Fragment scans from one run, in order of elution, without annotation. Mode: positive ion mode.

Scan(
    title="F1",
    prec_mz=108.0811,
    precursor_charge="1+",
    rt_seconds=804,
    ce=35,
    mz_values=[108.0811, 55.0206],
    intensity_values=[100, 2]
)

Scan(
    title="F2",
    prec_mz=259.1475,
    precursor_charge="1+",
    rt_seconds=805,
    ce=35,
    mz_values=[219.2526, 144.9273, 217.1586, 235.9916, 231.1737, 139.8265, 250.2729, 210.0564, 211.2449],
    intensity_values=[100, 58, 52, 31, 30, 29, 27, 25, 25]
)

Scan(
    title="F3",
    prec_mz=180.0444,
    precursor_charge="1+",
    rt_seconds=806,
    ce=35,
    mz_values=[134.0126, 56.9656, 116.0022, 97.9918, 152.0233, 157.0285, 139.0178, 174.9850, 62.9824, 74.9760],
    intensity_values=[100, 86, 65, 29, 19, 19, 8, 7, 4, 3]
)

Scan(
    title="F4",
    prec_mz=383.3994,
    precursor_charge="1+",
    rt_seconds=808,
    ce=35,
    mz_values=[128.9540, 193.1339, 226.9553, 226.2397, 151.8991, 347.0468, 103.9273, 171.0353, 61.9021],
    intensity_values=[100, 98, 53, 52, 46, 45, 43, 40, 36]
)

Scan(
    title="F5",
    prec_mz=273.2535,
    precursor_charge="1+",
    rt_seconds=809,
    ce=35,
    mz_values=[215.0759, 215.0890, 128.9537, 228.1964, 82.8716, 224.9456, 51.9259, 162.9342, 83.9000],
    intensity_values=[100, 46, 43, 19, 14, 13, 12, 11, 10]
)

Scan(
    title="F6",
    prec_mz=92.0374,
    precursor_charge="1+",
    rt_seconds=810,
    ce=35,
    mz_values=[52.0190, 65.0267, 74.0608, 92.0376, 69.9732, 73.0773, 72.9952],
    intensity_values=[100, 22, 18, 17, 9, 8, 7]
)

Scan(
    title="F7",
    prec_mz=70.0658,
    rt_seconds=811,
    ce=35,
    mz_values=[70.0658, 53.0394, 68.0502],
    intensity_values=[100, 8, 3]
)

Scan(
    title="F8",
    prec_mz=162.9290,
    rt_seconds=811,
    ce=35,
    mz_values=[136.9499, 162.9290, 89.0603, 57.0707, 62.9825, 105.0339, 121.9582, 139.9686, 107.0707, 101.0966],
    intensity_values=[100, 14, 14, 11, 9, 8, 6, 5, 4, 4]
)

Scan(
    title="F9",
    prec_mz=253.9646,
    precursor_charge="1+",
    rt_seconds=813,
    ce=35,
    mz_values=[212.9382, 230.9491, 128.9536, 253.9646, 152.0829, 226.9386, 50.0367, 238.9544, 60.9023, 75.9866],
    intensity_values=[100, 79, 59, 23, 12, 12, 12, 11, 11, 10]
)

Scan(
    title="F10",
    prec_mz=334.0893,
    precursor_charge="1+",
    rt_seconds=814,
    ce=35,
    mz_values=[288.0575, 306.0681, 128.9536, 311.0736, 218.7583, 329.0843, 236.0781, 286.0421, 304.0534, 310.9020],
    intensity_values=[100, 79, 29, 14, 14, 12, 10, 10, 10, 8]
)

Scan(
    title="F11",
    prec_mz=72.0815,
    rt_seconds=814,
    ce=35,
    mz_values=[72.0815, 55.0550, 57.0581, 56.0503, 53.0394],
    intensity_values=[100, 20, 7, 1, 1]
)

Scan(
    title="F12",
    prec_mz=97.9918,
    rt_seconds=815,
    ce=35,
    mz_values=[56.9656],
    intensity_values=[100]
)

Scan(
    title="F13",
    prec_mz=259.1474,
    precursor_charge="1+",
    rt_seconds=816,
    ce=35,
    mz_values=[218.8401, 217.1591, 57.0707, 213.0102, 231.1749, 219.1555],
    intensity_values=[100, 27, 23, 20, 20, 18]
)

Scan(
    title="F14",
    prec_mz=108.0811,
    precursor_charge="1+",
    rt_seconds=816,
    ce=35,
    mz_values=[108.0811, 72.7038, 67.0549, 98.2696, 69.8589, 76.1878, 69.7845, 69.7868],
    intensity_values=[100, 2, 2, 2, 2, 2, 1, 1]
)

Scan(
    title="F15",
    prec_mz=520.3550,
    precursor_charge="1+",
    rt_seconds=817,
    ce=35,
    mz_values=[363.1719, 251.0472, 307.1093, 128.9535, 301.9944, 520.3541, 342.8175, 376.4614, 258.8060, 501.4468],
    intensity_values=[100, 92, 90, 78, 64, 64, 50, 49, 46, 45]
)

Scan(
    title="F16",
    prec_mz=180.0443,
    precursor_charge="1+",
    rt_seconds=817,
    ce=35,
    mz_values=[134.0126, 56.9656, 116.0022, 97.9919, 152.0231, 157.0288, 174.9848, 139.0178, 62.9825, 174.9923],
    intensity_values=[100, 80, 61, 25, 22, 14, 8, 7, 7, 5]
)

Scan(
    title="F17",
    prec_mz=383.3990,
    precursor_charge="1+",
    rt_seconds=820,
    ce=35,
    mz_values=[218.7996, 128.9538, 147.9976, 193.1333, 69.9386, 186.7838],
    intensity_values=[100, 56, 25, 24, 24, 22]
)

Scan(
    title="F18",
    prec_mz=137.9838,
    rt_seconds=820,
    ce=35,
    mz_values=[96.9579, 114.9682],
    intensity_values=[100, 92]
)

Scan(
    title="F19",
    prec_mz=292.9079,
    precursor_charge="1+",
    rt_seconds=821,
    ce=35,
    mz_values=[128.9536, 292.9081, 288.0577, 226.9366, 166.8023, 286.0417, 63.9826, 149.1247, 124.1510, 69.0181],
    intensity_values=[100, 20, 14, 10, 4, 4, 4, 4, 4, 4]
)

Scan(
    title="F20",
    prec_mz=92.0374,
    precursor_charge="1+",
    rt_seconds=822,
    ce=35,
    mz_values=[52.0190, 65.0267, 92.0374, 74.0609, 79.0818, 79.0551],
    intensity_values=[100, 18, 10, 8, 7, 7]
)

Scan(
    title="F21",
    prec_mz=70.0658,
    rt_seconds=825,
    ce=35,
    mz_values=[70.0659, 53.0394, 68.0502, 63.0198],
    intensity_values=[100, 6, 3, 1]
)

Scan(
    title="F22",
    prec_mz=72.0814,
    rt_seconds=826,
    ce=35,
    mz_values=[72.0815, 55.0550, 57.0581, 56.0502],
    intensity_values=[100, 19, 7, 1]
)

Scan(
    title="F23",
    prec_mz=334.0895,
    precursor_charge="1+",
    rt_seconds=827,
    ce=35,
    mz_values=[288.0575, 306.0679, 128.9536, 311.0733, 286.0424, 236.0781, 329.0850, 304.0514, 310.9010, 270.0476],
    intensity_values=[100, 72, 38, 20, 15, 12, 9, 5, 5, 4]
)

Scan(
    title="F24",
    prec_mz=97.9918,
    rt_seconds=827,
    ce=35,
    mz_values=[56.9656],
    intensity_values=[100]
)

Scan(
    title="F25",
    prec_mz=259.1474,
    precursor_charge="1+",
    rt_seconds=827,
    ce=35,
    mz_values=[218.8493, 144.9275, 217.1581, 218.8393, 69.9020, 72.9897, 158.1461, 189.9498, 155.0166, 155.0518],
    intensity_values=[100, 50, 22, 21, 20, 18, 18, 18, 17, 17]
)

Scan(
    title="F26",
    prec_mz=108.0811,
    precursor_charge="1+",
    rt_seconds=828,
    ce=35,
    mz_values=[108.0811, 82.0439, 64.0125],
    intensity_values=[100, 2, 1]
)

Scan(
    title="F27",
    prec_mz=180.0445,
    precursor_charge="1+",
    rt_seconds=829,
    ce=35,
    mz_values=[134.0126, 116.0022, 56.9656, 97.9918, 152.0231, 157.0286, 174.9851, 62.9824, 139.0179, 175.0387],
    intensity_values=[100, 82, 81, 30, 29, 13, 12, 9, 6, 4]
)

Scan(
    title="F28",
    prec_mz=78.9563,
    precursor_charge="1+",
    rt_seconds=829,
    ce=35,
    mz_values=[63.9985, 78.9563, 52.3235, 72.5501, 66.2512, 54.9402, 50.6835, 52.7269, 60.5717, 58.8725],
    intensity_values=[100, 98, 47, 46, 44, 40, 39, 37, 37, 35]
)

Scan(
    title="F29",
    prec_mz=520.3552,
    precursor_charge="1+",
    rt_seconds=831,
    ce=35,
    mz_values=[307.1089, 251.0470, 128.9535, 363.1711, 419.2342, 299.9995, 226.9668, 176.0518, 158.9733, 248.1672],
    intensity_values=[100, 86, 81, 79, 79, 57, 55, 55, 54, 51]
)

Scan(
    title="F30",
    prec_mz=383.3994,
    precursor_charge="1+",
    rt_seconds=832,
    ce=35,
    mz_values=[128.9538, 324.1974, 110.9069, 212.8251, 274.3416, 208.8681, 147.0208, 52.9680],
    intensity_values=[100, 92, 85, 82, 79, 77, 76, 68]
)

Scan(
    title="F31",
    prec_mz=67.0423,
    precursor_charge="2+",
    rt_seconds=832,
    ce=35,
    mz_values=[97.1725, 67.0425, 64.1617, 72.6108, 114.1231, 72.6430, 72.6510, 70.8841, 79.7121, 72.5838],
    intensity_values=[100, 98, 95, 94, 91, 90, 89, 89, 89, 88]
)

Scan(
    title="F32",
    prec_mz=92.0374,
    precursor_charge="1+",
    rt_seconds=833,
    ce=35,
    mz_values=[52.0190, 65.0268, 92.0372, 53.5506, 67.1090, 54.8642, 53.3034],
    intensity_values=[100, 19, 13, 8, 8, 7, 6]
)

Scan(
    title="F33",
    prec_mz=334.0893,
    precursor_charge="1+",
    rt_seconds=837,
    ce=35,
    mz_values=[288.0574, 306.0679, 128.9535, 311.0742, 286.0413, 329.0847, 304.0519, 310.9018, 308.8850, 311.0414],
    intensity_values=[100, 82, 39, 14, 14, 9, 7, 6, 6, 5]
)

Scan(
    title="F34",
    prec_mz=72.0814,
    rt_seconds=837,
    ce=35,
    mz_values=[72.0815, 55.0550, 57.0581, 56.0502],
    intensity_values=[100, 19, 6, 1]
)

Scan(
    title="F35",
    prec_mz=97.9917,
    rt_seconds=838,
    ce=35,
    mz_values=[56.9656],
    intensity_values=[100]
)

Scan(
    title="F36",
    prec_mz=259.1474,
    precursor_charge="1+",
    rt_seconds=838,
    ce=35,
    mz_values=[218.8523, 217.1585, 144.9270, 235.9910, 72.8938, 171.1169, 136.1304, 122.8642, 60.9187],
    intensity_values=[100, 53, 43, 34, 28, 27, 25, 24, 23]
)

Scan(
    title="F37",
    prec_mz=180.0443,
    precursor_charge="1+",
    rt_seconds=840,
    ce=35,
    mz_values=[134.0126, 56.9656, 116.0023, 152.0233, 97.9920, 157.0288, 174.9850, 139.0182, 87.9777, 74.9761],
    intensity_values=[100, 71, 58, 23, 21, 13, 10, 8, 6, 4]
)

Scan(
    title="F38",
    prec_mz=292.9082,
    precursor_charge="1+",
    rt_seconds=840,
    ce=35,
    mz_values=[128.9536, 292.9083, 288.0575, 226.9368, 271.9191, 61.0118, 79.1056, 205.0135, 126.1395],
    intensity_values=[100, 21, 20, 12, 4, 4, 4, 3, 3]
)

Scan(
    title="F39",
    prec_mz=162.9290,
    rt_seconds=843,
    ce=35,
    mz_values=[136.9499, 89.0603, 162.9291, 57.0707, 62.9825, 105.0339, 107.0706, 55.0551, 121.9580, 154.9603],
    intensity_values=[100, 16, 14, 12, 8, 7, 5, 4, 4, 4]
)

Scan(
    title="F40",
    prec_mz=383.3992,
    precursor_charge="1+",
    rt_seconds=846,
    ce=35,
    mz_values=[301.9763, 193.1338, 272.2356, 380.2337, 272.9466, 128.9539, 228.0004, 366.2058, 57.0827, 284.9079],
    intensity_values=[100, 82, 74, 63, 57, 52, 49, 48, 45, 45]
)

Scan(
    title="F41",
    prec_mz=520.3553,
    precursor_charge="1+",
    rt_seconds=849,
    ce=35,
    mz_values=[128.9538, 378.7893, 224.7970, 363.1720, 307.1089, 398.8317, 224.7858, 262.9058, 520.3511, 63.9636],
    intensity_values=[100, 84, 83, 67, 67, 64, 56, 54, 50, 48]
)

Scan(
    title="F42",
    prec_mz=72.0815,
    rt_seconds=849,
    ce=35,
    mz_values=[72.0815, 55.0551, 57.0581, 53.0394],
    intensity_values=[100, 19, 7, 1]
)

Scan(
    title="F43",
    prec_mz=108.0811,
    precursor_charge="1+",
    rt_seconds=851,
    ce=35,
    mz_values=[108.0811, 65.0963],
    intensity_values=[100, 2]
)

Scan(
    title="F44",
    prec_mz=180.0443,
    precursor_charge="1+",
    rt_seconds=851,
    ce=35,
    mz_values=[134.0126, 56.9656, 116.0022, 152.0232, 97.9918, 157.0286, 174.9852, 139.0181, 74.9760, 136.9498],
    intensity_values=[100, 88, 67, 24, 21, 11, 10, 9, 4, 3]
)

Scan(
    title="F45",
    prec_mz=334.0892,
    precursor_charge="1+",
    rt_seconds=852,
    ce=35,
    mz_values=[288.0575, 306.0679, 128.9535, 215.9424, 329.0838, 311.0729, 286.0412, 270.0471, 304.0518, 216.9845],
    intensity_values=[100, 73, 27, 22, 11, 11, 7, 7, 7, 6]
)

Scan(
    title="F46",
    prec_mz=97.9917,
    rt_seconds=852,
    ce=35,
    mz_values=[56.9656],
    intensity_values=[100]
)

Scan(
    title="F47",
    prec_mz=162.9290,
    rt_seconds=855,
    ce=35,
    mz_values=[136.9498, 162.9291, 89.0602, 57.0707, 105.0338, 62.9825, 154.9604, 121.9580, 55.0550, 107.0704],
    intensity_values=[100, 17, 15, 11, 9, 8, 5, 5, 4, 4]
)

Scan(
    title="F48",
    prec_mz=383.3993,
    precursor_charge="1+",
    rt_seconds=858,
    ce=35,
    mz_values=[193.1339, 54.0029, 134.8779, 75.9695, 159.1533, 180.9573],
    intensity_values=[100, 79, 78, 78, 75, 73]
)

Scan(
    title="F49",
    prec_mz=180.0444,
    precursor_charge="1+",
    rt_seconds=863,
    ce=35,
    mz_values=[134.0126, 56.9656, 116.0022, 97.9918, 152.0233, 157.0285, 174.9851, 62.9824, 139.0182, 87.9775],
    intensity_values=[100, 84, 65, 31, 23, 14, 9, 9, 8, 4]
)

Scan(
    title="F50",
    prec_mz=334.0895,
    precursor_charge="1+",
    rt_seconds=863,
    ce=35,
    mz_values=[288.0576, 306.0684, 128.9538, 286.0426, 329.0849, 311.0743, 224.7609, 304.0529, 310.9016, 311.0426],
    intensity_values=[100, 93, 29, 14, 12, 12, 7, 6, 6, 5]
)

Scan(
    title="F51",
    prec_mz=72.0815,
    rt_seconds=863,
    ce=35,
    mz_values=[72.0815, 55.0551, 57.0581],
    intensity_values=[100, 19, 6]
)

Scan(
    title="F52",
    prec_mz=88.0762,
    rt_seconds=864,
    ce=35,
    mz_values=[70.0659, 88.0763, 71.0692, 71.0498],
    intensity_values=[100, 79, 19, 10]
)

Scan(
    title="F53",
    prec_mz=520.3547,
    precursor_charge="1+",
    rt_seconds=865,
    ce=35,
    mz_values=[307.1093, 251.0471, 363.1728, 128.9535, 419.2349, 226.9614, 129.1550, 103.0059, 100.8929, 64.0028],
    intensity_values=[100, 79, 71, 61, 54, 42, 38, 36, 34, 33]
)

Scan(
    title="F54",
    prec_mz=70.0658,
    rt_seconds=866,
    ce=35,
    mz_values=[70.0659, 53.0394, 68.0503],
    intensity_values=[100, 7, 3]
)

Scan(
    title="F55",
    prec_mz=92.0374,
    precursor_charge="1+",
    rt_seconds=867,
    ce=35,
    mz_values=[52.0190, 65.0268, 74.0608, 73.0597, 53.9141],
    intensity_values=[100, 18, 9, 8, 8]
)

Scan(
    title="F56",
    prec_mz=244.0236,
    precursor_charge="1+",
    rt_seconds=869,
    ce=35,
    mz_values=[197.9918, 179.9812, 100.0248, 118.0352, 221.0075, 202.9975, 226.1804, 82.0144, 233.9666, 220.8991],
    intensity_values=[100, 37, 35, 26, 20, 17, 7, 5, 4, 4]
)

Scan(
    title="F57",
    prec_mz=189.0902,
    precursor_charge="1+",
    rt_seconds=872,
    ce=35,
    mz_values=[165.0722, 63.9899, 181.8443],
    intensity_values=[100, 99, 96]
)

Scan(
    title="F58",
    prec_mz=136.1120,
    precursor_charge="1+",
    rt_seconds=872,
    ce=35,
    mz_values=[136.1121, 121.0886],
    intensity_values=[100, 2]
)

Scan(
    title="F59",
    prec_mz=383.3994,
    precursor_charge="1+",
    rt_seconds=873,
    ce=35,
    mz_values=[193.1336, 79.0854, 239.0208, 53.9712],
    intensity_values=[100, 73, 71, 67]
)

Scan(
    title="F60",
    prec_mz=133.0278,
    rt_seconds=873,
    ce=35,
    mz_values=[72.0815, 89.1079, 126.0912, 126.8814],
    intensity_values=[100, 40, 27, 22]
)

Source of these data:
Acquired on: Q Exactive
Material: marine particulate matter on filter
Setting: Puget Sound seawater, 8 m depth, summer
Dose: 90 nM
Treatment: 13C7,15N-labelled homarine
Time: 24 hours
Latitude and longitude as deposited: 48.15 N, 123.01 W
Method: HILIC positive mode DDA
Study: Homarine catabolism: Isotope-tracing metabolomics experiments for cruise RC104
